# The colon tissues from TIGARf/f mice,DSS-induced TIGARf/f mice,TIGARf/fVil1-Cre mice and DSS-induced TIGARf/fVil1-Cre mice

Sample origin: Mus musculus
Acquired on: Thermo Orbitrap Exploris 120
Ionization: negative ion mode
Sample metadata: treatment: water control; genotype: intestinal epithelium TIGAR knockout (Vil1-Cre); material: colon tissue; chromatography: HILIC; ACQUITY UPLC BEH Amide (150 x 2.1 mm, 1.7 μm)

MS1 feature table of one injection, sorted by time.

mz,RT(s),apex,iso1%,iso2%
1022.8086,337,2.1e5,-,-
433.9060,337,1.5e5,-,-
633.9038,337,1.4e5,-,-
990.7930,337,1.3e5,-,-
534.9227,338,5.7e5,20,-
120.0316,338,4.3e5,-,-
604.8654,338,2.6e5,-,-
335.9295,338,2.0e5,-,-
508.8858,338,1.7e5,-,-
622.8312,338,1.4e5,-,-
144.9733,338,1.4e5,-,-
634.8985,338,1.3e5,-,-
924.8337,338,3.8e5,28,62
828.8548,338,3.7e5,25,-
310.9345,338,3.3e5,-,-
132.9464,338,2.5e5,-,-
827.8588,338,1.4e5,-,-
730.8775,338,6.0e5,19,-
533.9283,338,2.8e5,-,-
163.0612,339,2.0e5,-,-
768.8139,339,1.5e5,-,-
101.0244,339,5.2e5,-,-
614.9279,339,4.6e5,17,30
866.7910,339,1.4e5,-,-
418.9736,339,1.0e6,12,13
516.9508,339,5.9e5,-,-
712.9048,339,3.0e5,21,36
810.8820,339,1.5e5,-,-
670.8369,339,1.5e5,-,-
127.0013,340,2.5e5,-,-
598.9540,340,1.9e5,18,24
223.0201,340,9.0e5,7,-
495.3802,340,3.4e5,32,-
402.9997,340,3.2e5,-,-
467.3488,340,2.3e5,27,-
500.9770,340,1.7e5,-,-
195.0445,340,1.3e5,-,-
249.1496,340,2.1e5,19,-
426.1612,340,1.3e5,-,-
439.3172,341,1.5e5,-,-
113.0244,341,2.1e5,-,-
203.0939,341,1.6e5,-,-
184.0616,341,1.4e5,-,-
294.9871,341,1.3e5,-,-
75.0088,341,4.2e5,-,-
129.0194,341,3.8e5,-,-
244.0827,341,3.7e5,11,-
287.9943,341,2.6e5,16,-
170.0459,341,1.4e5,-,-
101.0244,342,1.0e6,5,6
260.0776,342,5.3e5,15,-
71.0139,342,4.8e5,-,-
140.0354,342,3.7e5,7,-
113.0245,342,3.1e5,-,-
99.0088,342,2.9e5,-,-
161.0455,342,2.7e5,-,-
73.0295,342,1.8e5,-,-
202.0722,342,1.7e5,-,-
85.0295,342,1.6e5,-,-
262.0932,342,1.5e5,-,-
86.0247,342,1.4e5,-,-
128.0354,342,1.4e5,-,-
222.0301,342,1.4e5,22,-
117.0192,342,1.3e5,-,-
278.0882,342,7.9e5,12,3
198.0748,342,4.1e5,-,-
88.0040,342,3.4e5,-,-
126.0197,342,2.6e5,-,-
119.0350,342,2.3e5,-,-
154.0510,342,1.5e5,-,-
82.0298,342,1.4e5,-,-
179.0561,342,3.0e5,-,-
186.9972,342,1.8e5,-,-
111.0201,343,3.5e5,-,-
498.3548,343,3.8e5,27,-
470.3234,343,2.3e5,23,-
201.0493,343,2.0e5,-,-
196.9944,343,1.6e5,-,-
204.0779,343,2.9e5,-,-
83.0251,344,2.7e5,-,-
154.9474,344,1.9e5,-,-
152.0579,344,1.4e5,-,-
143.9915,344,6.5e5,-,-
162.9399,344,2.6e5,-,-
299.0063,344,2.5e5,-,-
151.0184,344,1.6e5,-,-
116.9725,344,1.6e5,-,-
139.0262,345,9.1e5,5,5
305.0231,345,7.8e5,10,-
96.0204,345,3.1e5,-,-
387.0257,345,3.1e5,-,-
166.0292,345,2.9e5,-,-
179.9973,345,2.0e5,-,-
93.0207,345,1.9e5,-,-
169.8778,345,1.9e5,-,-
172.9579,345,1.8e5,-,-
79.9571,346,3.8e5,-,-
341.0832,346,2.8e5,-,-
325.0890,346,2.4e5,-,-
229.0079,346,1.8e5,-,-
215.0328,346,1.5e5,-,-
112.9856,346,8.7e5,-,-
144.0302,346,4.8e5,-,-
224.9589,346,3.4e5,-,-
210.9808,346,2.2e5,-,-
221.9845,346,2.0e5,-,-
118.9926,346,1.5e5,-,-
100.0040,346,1.5e5,-,-
302.0730,346,1.3e5,-,-
403.1023,346,5.8e5,-,-
364.0914,346,4.3e5,-,-
387.1074,346,3.4e5,-,-
460.1424,346,1.9e5,-,-
332.0772,346,1.7e5,-,-
491.1554,346,1.5e5,-,-
185.0220,346,1.0e6,-,-
126.0196,346,7.3e5,-,-
272.9999,346,6.9e5,-,-
558.9891,346,4.4e5,-,-
145.0143,346,4.4e5,-,-
82.0298,346,3.1e5,-,-
433.9741,346,2.8e5,-,-
574.9628,346,1.3e5,-,-
89.0244,347,8.3e5,-,-
352.9871,347,1.6e5,-,-
1021.0911,347,2.8e5,-,-
121.0296,347,2.7e5,-,-
93.0207,347,2.6e5,-,-
912.0503,347,2.1e5,-,-
226.9529,347,1.4e5,-,-
999.1102,347,8.4e5,38,38
537.0071,347,7.6e5,-,-
771.0623,347,7.4e5,23,31
396.0183,347,6.2e5,-,-
134.8947,347,5.7e5,-,-
646.0477,347,5.0e5,-,-
896.0760,347,4.6e5,34,34
137.9866,347,3.2e5,-,-
662.0215,347,3.2e5,-,-
411.9936,347,2.8e5,-,-
81.9531,347,2.7e5,-,-
106.9809,347,2.7e5,-,-
281.9966,347,2.6e5,-,-
80.9652,347,2.6e5,-,-
936.6026,347,2.4e5,-,-
937.6005,347,2.4e5,-,-
223.9324,347,2.0e5,-,-
205.9220,347,1.9e5,-,-
83.2317,347,1.3e5,-,-
125.0043,348,8.0e5,-,-
787.0359,348,4.0e5,29,41
539.0038,348,2.4e5,-,-
94.9807,348,2.0e5,-,-
136.8917,348,1.7e5,-,-
1023.0890,348,1.7e5,-,-
122.9759,348,5.3e5,-,-
165.0193,348,3.7e5,-,-
203.0872,348,3.5e5,-,-
668.0296,348,1.5e5,-,-
194.9057,348,1.4e5,-,-
211.0014,348,4.8e5,-,-
116.0353,348,3.9e5,-,-
116.9285,348,2.7e5,-,-
918.0584,348,2.2e5,-,-
74.0247,348,2.1e5,-,-
487.1420,348,1.4e5,-,-
89.0244,348,9.5e5,-,-
418.0000,348,4.8e5,-,-
543.0152,348,3.9e5,-,-
793.0447,348,2.8e5,-,-
809.0183,348,2.2e5,-,-
684.0039,348,1.7e5,-,-
934.0320,348,1.6e5,-,-
114.0561,349,7.7e5,-,-
564.9971,349,3.1e5,-,-
580.9708,349,2.9e5,-,-
830.9981,349,1.7e5,-,-
217.0830,349,1.6e5,-,-
353.0063,349,1.3e5,-,-
500.0033,349,1.3e5,-,-
515.9774,349,1.4e5,-,-
435.0098,349,1.4e5,-,-
532.9873,349,1.4e5,-,-
89.0244,349,1.1e6,-,-
112.9856,349,8.1e5,-,-
224.9589,349,2.4e5,-,-
398.1233,349,1.8e5,-,-
229.0078,349,1.4e5,-,-
139.0262,350,9.2e5,6,-
119.0170,350,4.2e5,-,-
96.0203,350,2.7e5,-,-
370.0161,350,1.8e5,-,-
409.3108,350,1.1e6,29,5
470.3233,350,1.6e5,25,-
87.0087,350,2.9e5,-,-
341.0832,350,2.5e5,12,-
221.0307,350,2.2e5,-,-
325.0889,350,2.2e5,15,-
275.0320,350,2.1e5,-,-
278.0881,350,1.6e5,-,-
204.0778,350,3.2e5,11,-
210.0384,351,4.7e5,9,-
93.0206,351,2.0e5,-,-
162.9399,352,1.8e5,-,-
143.9915,352,6.7e5,-,-
116.9725,352,1.9e5,-,-
239.0708,352,1.8e5,-,-
169.8777,352,1.8e5,-,-
103.0401,354,1.4e5,-,-
119.0170,354,4.2e5,-,-
120.0316,354,3.5e5,-,-
158.9391,354,2.8e5,-,-
83.0251,354,2.5e5,-,-
172.9579,354,2.3e5,-,-
319.0946,354,1.0e6,9,5
89.0244,354,8.8e5,-,-
322.0691,354,8.0e5,11,4
401.0974,354,1.7e5,-,-
335.0686,354,1.6e5,-,-
232.9247,354,1.5e5,-,-
167.8776,355,2.3e5,-,-
154.9474,355,2.1e5,-,-
93.0206,355,2.0e5,-,-
132.0302,356,1.6e5,-,-
143.9914,357,7.2e5,-,-
360.0709,358,1.8e5,11,-
119.9470,358,1.7e5,-,-
93.0207,358,1.8e5,-,-
181.0289,359,4.4e5,5,-
72.9931,359,1.4e5,-,-
143.9914,359,6.9e5,-,-
89.0246,359,6.1e5,-,-
116.9286,361,1.4e5,-,-
143.9914,361,7.3e5,-,-
111.0200,362,2.1e5,-,-
83.0251,362,2.2e5,-,-
150.0422,362,1.4e5,-,-
590.9675,362,1.3e5,-,-
87.0087,362,7.4e5,-,-
498.3548,362,5.0e5,29,-
470.3236,362,2.7e5,23,-
672.9708,362,1.5e5,-,-
442.2915,362,1.5e5,-,-
754.9734,362,1.4e5,-,-
116.0353,362,2.5e5,-,-
495.3804,362,1.4e5,-,-
402.9995,363,7.2e5,-,-
263.0124,363,2.8e5,-,-
266.0818,363,2.6e5,-,-
800.0139,363,1.6e5,-,-
191.0673,363,1.4e5,-,-
813.0148,363,6.0e5,-,-
463.0123,363,5.4e5,-,-
656.9963,363,1.1e6,-,-
485.0027,363,1.0e6,-,-
932.0257,363,6.0e5,63,-
949.0228,363,4.1e5,-,-
545.0149,363,3.8e5,-,-
444.9842,363,3.7e5,-,-
93.0207,363,2.9e5,-,-
1026.0100,363,2.3e5,-,-
345.0151,364,6.4e5,-,-
427.0184,364,6.2e5,-,-
1014.0296,364,4.7e5,81,-
904.0091,364,4.5e5,-,-
127.9966,364,4.2e5,-,-
908.0167,364,3.1e5,-,-
370.0104,364,2.6e5,-,-
947.0306,364,2.3e5,-,-
701.0224,364,9.9e5,23,-
209.0043,364,9.2e5,-,-
891.0257,364,6.8e5,-,-
1043.5521,364,5.2e5,153,-
783.0255,364,5.1e5,-,-
410.9871,364,4.8e5,-,-
973.5312,364,3.3e5,-,-
608.9901,364,2.9e5,-,-
96.7574,364,2.7e5,-,-
470.0544,364,2.7e5,-,-
106.7839,364,2.5e5,-,-
891.5261,364,2.4e5,-,-
452.0148,364,2.3e5,-,-
82.0036,364,2.1e5,-,-
203.0740,364,2.0e5,-,-
961.5479,364,7.3e5,183,-
88.5609,364,5.6e5,-,-
116.9725,364,4.2e5,-,-
986.0118,364,3.9e5,-,-
79.5607,364,3.4e5,-,-
97.6724,364,3.3e5,-,-
552.0634,364,3.0e5,-,-
977.0211,364,2.6e5,-,-
364.9782,364,1.7e5,-,-
173.0567,364,7.6e5,-,-
920.5476,364,4.7e5,-,-
120.0316,364,4.5e5,-,-
70.4492,364,4.0e5,-,-
607.5280,364,3.6e5,-,-
879.5484,364,3.4e5,-,-
76.2563,364,2.8e5,-,-
990.0212,364,2.7e5,-,-
552.0077,364,2.5e5,-,-
867.0161,364,2.3e5,-,-
137.7594,364,2.0e5,-,-
355.9948,364,1.6e5,-,-
225.0243,365,7.1e5,-,-
973.0282,365,5.9e5,-,-
492.9902,365,5.7e5,-,-
362.9811,365,4.7e5,-,-
99.0064,365,4.2e5,-,-
526.9875,365,3.9e5,-,-
196.9943,365,3.3e5,-,-
718.0116,365,3.3e5,-,-
201.0710,365,2.7e5,-,-
591.0246,365,2.7e5,-,-
1031.0242,365,2.6e5,-,-
732.0161,365,2.4e5,-,-
1045.0526,365,2.4e5,-,-
620.0233,365,2.1e5,-,-
814.0176,365,1.9e5,-,-
486.0060,365,1.8e5,-,-
242.0434,365,9.9e5,-,-
574.9931,365,8.5e5,-,-
554.0070,365,7.0e5,-,-
381.0088,365,5.2e5,-,-
850.0240,365,4.5e5,-,-
627.0184,365,4.0e5,-,-
709.0206,365,3.0e5,-,-
390.0003,365,8.9e5,-,-
509.0214,365,6.9e5,-,-
307.9976,365,6.8e5,-,-
895.0178,365,4.1e5,-,-
280.9787,365,4.1e5,-,-
320.9973,365,2.9e5,-,-
865.0276,365,2.7e5,-,-
690.9935,365,2.6e5,-,-
862.0037,365,2.5e5,-,-
650.0124,365,3.4e5,-,-
129.0193,365,1.5e5,-,-
636.0101,366,4.6e5,-,-
1000.9812,366,1.4e5,-,-
472.0036,366,5.7e5,-,-
299.0062,366,5.1e5,-,-
204.0527,366,2.6e5,-,-
234.9758,366,2.2e5,-,-
754.9738,366,2.1e5,-,-
918.9789,366,1.6e5,-,-
439.3172,366,1.3e5,-,-
225.9945,367,7.8e5,-,-
235.9737,367,5.5e5,-,-
495.3801,367,1.7e5,-,-
75.0088,367,1.3e5,-,-
89.0244,367,7.1e5,-,-
222.0299,367,1.6e5,-,-
836.9778,367,1.3e5,-,-
195.0445,367,1.9e5,-,-
672.9709,367,1.6e5,20,-
303.0337,367,1.4e5,-,-
161.0456,367,1.4e5,-,-
182.0571,368,2.0e5,-,-
323.0445,368,1.4e5,-,-
253.1444,368,1.3e5,-,-
85.0043,368,1.1e6,-,-
498.3546,368,6.7e5,29,-
249.1496,368,1.6e5,-,-
470.3234,368,3.6e5,24,-
83.0251,368,2.6e5,-,-
442.2916,368,2.0e5,24,-
398.1232,368,1.4e5,-,-
204.0779,369,2.7e5,11,-
156.9908,369,3.0e5,-,-
637.4419,369,2.4e5,81,-
409.3108,370,8.7e5,-,-
524.3576,371,3.5e5,56,-
410.3141,371,2.8e5,16,-
167.8776,371,2.2e5,-,-
119.9470,373,1.6e5,-,-
120.0316,373,3.3e5,-,-
120.0316,375,3.2e5,-,-
143.9914,375,6.1e5,-,-
116.9286,376,2.7e5,-,-
116.9725,376,2.1e5,-,-
120.0316,377,3.3e5,-,-
119.0170,377,2.4e5,-,-
116.9285,378,3.0e5,-,-
119.9470,378,2.0e5,-,-
232.9247,378,1.7e5,-,-
119.0170,379,2.7e5,-,-
143.9915,379,5.9e5,-,-
120.0316,379,3.2e5,-,-
211.0013,379,1.4e5,-,-
119.9470,380,1.9e5,-,-
597.3869,380,6.8e5,35,7
119.0170,381,2.8e5,-,-
116.9725,381,2.0e5,-,-
119.9470,381,1.9e5,-,-
241.0119,381,4.2e5,7,-
303.0327,381,1.7e5,-,-
695.5075,383,1.7e5,41,10
119.0170,383,2.7e5,-,-
